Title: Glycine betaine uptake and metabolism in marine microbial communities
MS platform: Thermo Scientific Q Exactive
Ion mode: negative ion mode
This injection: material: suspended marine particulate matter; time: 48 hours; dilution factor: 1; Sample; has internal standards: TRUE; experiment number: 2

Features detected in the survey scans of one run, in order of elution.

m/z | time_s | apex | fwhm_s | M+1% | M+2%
63.999 | 796 | 1.8e5 | 8 | - | -
60.973 | 797 | 2.5e5 | 19 | - | -
148.961 | 797 | 1.4e5 | 10 | - | -
122.966 | 798 | 1.8e5 | 40 | - | -
147.067 | 798 | 1.5e5 | 7 | - | -
280.906 | 798 | 1.4e5 | 13 | - | -
91.029 | 800 | 5.0e5 | 12 | - | -
81.045 | 800 | 2.1e5 | 11 | - | -
159.067 | 800 | 1.8e5 | 6 | - | -
60.980 | 800 | 6.5e5 | 5 | - | -
68.013 | 800 | 3.5e5 | 21 | - | -
136.051 | 800 | 3.1e5 | 9 | - | -
82.029 | 800 | 3.1e5 | 14 | - | -
148.051 | 800 | 2.8e5 | 9 | - | -
163.062 | 800 | 2.7e5 | 12 | - | -
175.062 | 800 | 2.6e5 | 8 | - | -
122.035 | 800 | 2.5e5 | 12 | - | -
65.013 | 800 | 2.5e5 | 22 | - | -
134.035 | 800 | 2.3e5 | 12 | - | -
95.024 | 800 | 2.1e5 | 8 | - | -
124.051 | 800 | 2.0e5 | 10 | - | -
186.078 | 800 | 1.8e5 | 17 | - | -
129.091 | 800 | 1.5e5 | 21 | - | -
99.019 | 800 | 1.4e5 | 20 | - | -
121.040 | 802 | 1.3e5 | 7 | - | -
222.915 | 802 | 1.0e5 | 7 | - | -
60.869 | 803 | 7.3e5 | 6 | - | -
75.993 | 803 | 1.3e5 | 11 | - | -
107.043 | 804 | 2.0e5 | 12 | - | -
61.009 | 804 | 1.7e5 | 15 | - | -
199.170 | 805 | 1.2e5 | 8 | - | -
116.927 | 806 | 5.3e5 | 53 | - | -
110.035 | 807 | 1.5e5 | 8 | - | -
205.159 | 808 | 1.7e5 | 32 | - | -
224.906 | 808 | 1.4e5 | 13 | - | -
158.934 | 810 | 1.6e5 | 14 | - | -
61.018 | 811 | 5.2e5 | 8 | - | -
114.019 | 811 | 1.9e5 | 15 | - | -
278.872 | 811 | 1.4e5 | 6 | - | -
367.036 | 813 | 2.5e5 | 10 | - | -
176.932 | 813 | 2.1e5 | 13 | - | -
149.008 | 813 | 2.0e5 | 9 | - | -
81.045 | 814 | 1.8e5 | 8 | - | -
118.040 | 814 | 1.6e5 | 5 | - | -
238.879 | 814 | 1.5e5 | 6 | - | -
84.008 | 815 | 2.3e5 | 39 | - | -
142.972 | 816 | 3.9e5 | 6 | - | -
97.979 | 816 | 2.9e5 | 5 | - | -
336.859 | 817 | 1.7e5 | 7 | - | -
60.870 | 818 | 5.8e5 | 8 | - | -
61.004 | 818 | 2.6e5 | 25 | - | -
112.998 | 819 | 2.2e5 | 51 | - | -
101.060 | 820 | 2.7e5 | 4 | - | -
103.998 | 820 | 2.6e5 | 22 | - | -
254.895 | 823 | 1.6e5 | 6 | - | -
96.888 | 823 | 3.1e5 | 15 | - | -
84.008 | 823 | 2.5e5 | 6 | - | -
93.033 | 824 | 5.2e5 | 60 | - | -
227.861 | 824 | 4.2e5 | 20 | - | -
390.863 | 824 | 3.2e5 | 8 | - | -
620.850 | 824 | 2.6e5 | 8 | - | -
61.027 | 825 | 3.8e5 | 63 | - | -
81.952 | 825 | 3.3e5 | 12 | - | -
195.629 | 825 | 2.4e5 | 7 | - | -
213.073 | 825 | 2.3e5 | 16 | - | -
194.228 | 825 | 1.7e5 | 13 | - | -
505.856 | 826 | 3.1e5 | 9 | - | -
198.919 | 827 | 4.7e5 | 10 | - | -
96.889 | 827 | 3.9e5 | 6 | - | -
95.951 | 827 | 3.8e5 | 17 | - | -
96.984 | 827 | 3.3e5 | 6 | - | -
232.874 | 827 | 3.0e5 | 18 | - | -
60.957 | 827 | 2.7e5 | 8 | - | -
123.901 | 827 | 2.0e5 | 8 | - | -
236.884 | 827 | 1.8e5 | 16 | - | -
97.010 | 828 | 7.3e5 | 11 | - | -
61.017 | 828 | 7.1e5 | 19 | - | -
174.937 | 828 | 5.7e5 | 29 | - | -
195.931 | 828 | 4.6e5 | 16 | - | -
218.905 | 828 | 4.3e5 | 21 | - | -
152.917 | 828 | 3.6e5 | 27 | - | -
198.927 | 828 | 3.0e5 | 14 | - | -
114.935 | 829 | 2.0e5 | 49 | - | -
68.994 | 830 | 2.1e5 | 146 | - | -
315.865 | 831 | 4.2e5 | 17 | - | -
100.959 | 831 | 3.3e5 | 12 | - | -
112.998 | 833 | 3.6e5 | 14 | - | -
88.003 | 835 | 5.7e5 | 22 | - | -
96.977 | 835 | 5.0e5 | 6 | - | -
227.858 | 835 | 3.1e5 | 14 | - | -
91.021 | 835 | 2.8e5 | 38 | - | -
101.060 | 835 | 2.1e5 | 11 | - | -
196.885 | 835 | 2.0e5 | 14 | - | -
103.998 | 836 | 2.6e5 | 24 | - | -
117.018 | 836 | 2.5e5 | 27 | - | -
115.039 | 836 | 1.7e5 | 29 | - | -
96.942 | 837 | 3.7e5 | 6 | - | -
84.008 | 837 | 2.3e5 | 10 | - | -
137.940 | 837 | 2.0e5 | 6 | - | -
110.035 | 838 | 2.5e5 | 6 | - | -
157.015 | 839 | 6.9e5 | 310 | - | -
60.974 | 839 | 1.6e5 | 7 | - | -
63.999 | 840 | 1.6e5 | 9 | - | -
259.840 | 840 | 1.4e5 | 7 | - | -
60.947 | 840 | 4.4e5 | 28 | - | -
61.037 | 840 | 2.0e5 | 8 | - | -
138.937 | 840 | 1.5e5 | 6 | - | -
60.957 | 841 | 2.4e5 | 5 | - | -
434.814 | 842 | 1.9e5 | 5 | - | -
60.869 | 843 | 7.3e5 | 5 | - | -
210.059 | 843 | 2.0e5 | 11 | - | -
98.966 | 843 | 1.4e5 | 28 | - | -
214.081 | 844 | 2.1e5 | 8 | - | -
336.859 | 844 | 1.8e5 | 16 | - | -
60.974 | 844 | 1.3e5 | 8 | - | -
130.040 | 845 | 7.3e5 | 6 | - | -
131.035 | 845 | 7.3e5 | 9 | - | -
120.056 | 845 | 6.3e5 | 10 | - | -
118.040 | 845 | 5.6e5 | 5 | - | -
105.045 | 845 | 5.5e5 | 12 | - | -
171.067 | 845 | 5.2e5 | 9 | - | -
157.051 | 845 | 5.1e5 | 6 | - | -
121.051 | 845 | 4.9e5 | 11 | - | -
90.009 | 845 | 4.3e5 | 9 | - | -
133.051 | 845 | 3.8e5 | 12 | - | -
186.078 | 845 | 3.5e5 | 5 | - | -
162.066 | 845 | 3.1e5 | 12 | - | -
149.008 | 845 | 3.0e5 | 7 | - | -
159.067 | 845 | 2.9e5 | 12 | - | -
121.040 | 845 | 2.8e5 | 13 | - | -
160.051 | 845 | 2.5e5 | 8 | - | -
187.062 | 845 | 2.4e5 | 7 | - | -
61.005 | 845 | 2.4e5 | 21 | - | -
133.040 | 845 | 2.1e5 | 9 | - | -
189.078 | 845 | 2.0e5 | 13 | - | -
172.062 | 845 | 2.0e5 | 9 | - | -
149.046 | 845 | 2.0e5 | 8 | - | -
173.046 | 845 | 1.7e5 | 9 | - | -
119.024 | 845 | 1.4e5 | 7 | - | -
190.073 | 845 | 1.2e5 | 7 | - | -
88.039 | 845 | 1.1e5 | 15 | - | -
191.019 | 846 | 6.0e5 | 6 | - | -
68.013 | 846 | 5.4e5 | 12 | - | -
114.019 | 846 | 3.0e5 | 5 | - | -
61.010 | 846 | 1.8e5 | 25 | - | -
96.056 | 846 | 1.3e5 | 8 | - | -
135.055 | 846 | 1.2e5 | 5 | - | -
146.072 | 847 | 1.6e5 | 21 | - | -
137.035 | 847 | 1.1e5 | 11 | - | -
128.967 | 848 | 1.2e5 | 10 | - | -
141.001 | 850 | 1.1e5 | 45 | - | -
61.002 | 851 | 6.8e5 | 11 | - | -
116.927 | 851 | 6.1e5 | 41 | - | -
176.932 | 851 | 1.7e5 | 18 | - | -
72.008 | 851 | 1.5e5 | 22 | - | -
135.944 | 852 | 1.2e5 | 6 | - | -
60.870 | 853 | 7.0e5 | 14 | - | -
60.979 | 853 | 2.4e5 | 36 | - | -
82.040 | 856 | 4.6e5 | 7 | - | -
98.024 | 856 | 4.1e5 | 48 | - | -
81.045 | 856 | 4.0e5 | 13 | - | -
158.934 | 856 | 1.7e5 | 17 | - | -
111.019 | 856 | 1.6e5 | 23 | - | -
96.008 | 856 | 1.3e5 | 23 | - | -
84.989 | 857 | 2.0e5 | 29 | - | -
189.040 | 857 | 1.9e5 | 8 | - | -
60.974 | 858 | 1.4e5 | 9 | - | -
140.046 | 858 | 1.0e5 | 8 | - | -
68.013 | 859 | 7.4e5 | 6 | - | -
92.024 | 859 | 6.9e5 | 7 | - | -
107.024 | 859 | 4.1e5 | 13 | - | -
99.019 | 859 | 3.0e5 | 7 | - | -
189.078 | 859 | 3.0e5 | 11 | - | -
146.035 | 859 | 1.8e5 | 20 | - | -
242.904 | 859 | 1.1e5 | 7 | - | -
128.034 | 859 | 1.0e5 | 14 | - | -
61.017 | 860 | 5.7e5 | 6 | - | -
95.979 | 861 | 1.2e5 | 6 | - | -
121.051 | 863 | 5.1e5 | 13 | - | -
147.067 | 863 | 3.7e5 | 15 | - | -
163.062 | 864 | 6.9e5 | 11 | - | -
134.035 | 864 | 6.6e5 | 4 | - | -
120.056 | 864 | 6.5e5 | 11 | - | -
130.040 | 864 | 6.2e5 | 11 | - | -
157.051 | 864 | 6.0e5 | 9 | - | -
131.035 | 864 | 5.9e5 | 12 | - | -
122.035 | 864 | 5.7e5 | 11 | - | -
171.067 | 864 | 5.7e5 | 11 | - | -
150.066 | 864 | 5.4e5 | 11 | - | -
123.055 | 864 | 4.7e5 | 5 | - | -
95.024 | 864 | 4.7e5 | 7 | - | -
133.051 | 864 | 4.5e5 | 14 | - | -
159.067 | 864 | 4.3e5 | 11 | - | -
175.062 | 864 | 4.3e5 | 18 | - | -
177.077 | 864 | 4.2e5 | 6 | - | -
124.051 | 864 | 4.2e5 | 6 | - | -
111.055 | 864 | 4.0e5 | 14 | - | -
149.046 | 864 | 3.1e5 | 12 | - | -
160.051 | 864 | 2.9e5 | 12 | - | -
202.073 | 864 | 2.8e5 | 16 | - | -
